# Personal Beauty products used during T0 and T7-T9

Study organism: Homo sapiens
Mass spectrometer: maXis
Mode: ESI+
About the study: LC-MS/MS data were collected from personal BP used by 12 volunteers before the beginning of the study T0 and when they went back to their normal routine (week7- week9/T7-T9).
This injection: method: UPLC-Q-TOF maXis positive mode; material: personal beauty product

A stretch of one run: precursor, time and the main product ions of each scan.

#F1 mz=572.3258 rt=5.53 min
strong (>30%): 289.1463
medium (5-30%): 120.9574 138.9643 223.0681 233.0864 234.9690 241.2268 242.8536 244.2249 265.1053 286.1826 290.1489 290.8324 291.1410 291.8571 307.1619 330.1715 534.2985

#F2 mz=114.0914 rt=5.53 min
strong (>30%): 114.0911
medium (5-30%): 101.9190

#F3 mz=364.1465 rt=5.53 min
strong (>30%): 116.9656 136.9166 172.9386 323.1278 341.1303 342.1290 343.1427 343.1920 359.1416 364.1414
medium (5-30%): 154.9314 302.1385 323.1921 334.2937 344.1687 349.2103 360.1349 362.3189

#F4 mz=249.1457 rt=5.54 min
strong (>30%): 249.1489
medium (5-30%): 115.1111 150.1973 175.1128 209.9529 222.1547 229.1335 231.1602
weak (<5%): 205.2496

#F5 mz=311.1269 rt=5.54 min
strong (>30%): 311.1273
medium (5-30%): 127.1436 142.9402 160.9475 225.0680 235.1703 250.1526 250.1763 293.1664 309.1628
weak (<5%): 293.9702

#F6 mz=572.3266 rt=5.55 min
strong (>30%): 120.9544 289.1434 290.1460
medium (5-30%): 233.2231 285.9877 287.3577 289.2040 289.3495 291.1411 292.0102 306.1778 359.1436 368.2731 381.0792 477.3887 513.2523 531.2748 532.2787

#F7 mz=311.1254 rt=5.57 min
strong (>30%): 142.9380 311.1254
medium (5-30%): 183.1262 239.1409 254.8801 255.8078 266.9081 268.2642 269.9340 295.2258 309.2046

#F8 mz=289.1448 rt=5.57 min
strong (>30%): 88.0458 120.9569
medium (5-30%): 113.0599 118.0410 138.9643 161.0579 169.8907 179.0678 249.1458 250.8652 271.2290

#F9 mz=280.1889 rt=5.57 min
strong (>30%): 280.1906
medium (5-30%): 80.9477 112.0331 127.1099 133.0616 159.0890 190.0781 218.1048 277.1444

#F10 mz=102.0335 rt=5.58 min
strong (>30%): 79.0183 88.0222 97.0301
medium (5-30%): 90.9288 91.9954

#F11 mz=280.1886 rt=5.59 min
strong (>30%): 280.1887
medium (5-30%): 145.1004 151.0366 167.9194 191.9823 194.9882 211.0316 223.1008 234.1348 247.0916 251.1299 271.1635

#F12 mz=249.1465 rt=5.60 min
strong (>30%): 201.7980 249.1501
medium (5-30%): 114.0874 140.9517 188.8003 189.1638 203.0822 221.0448
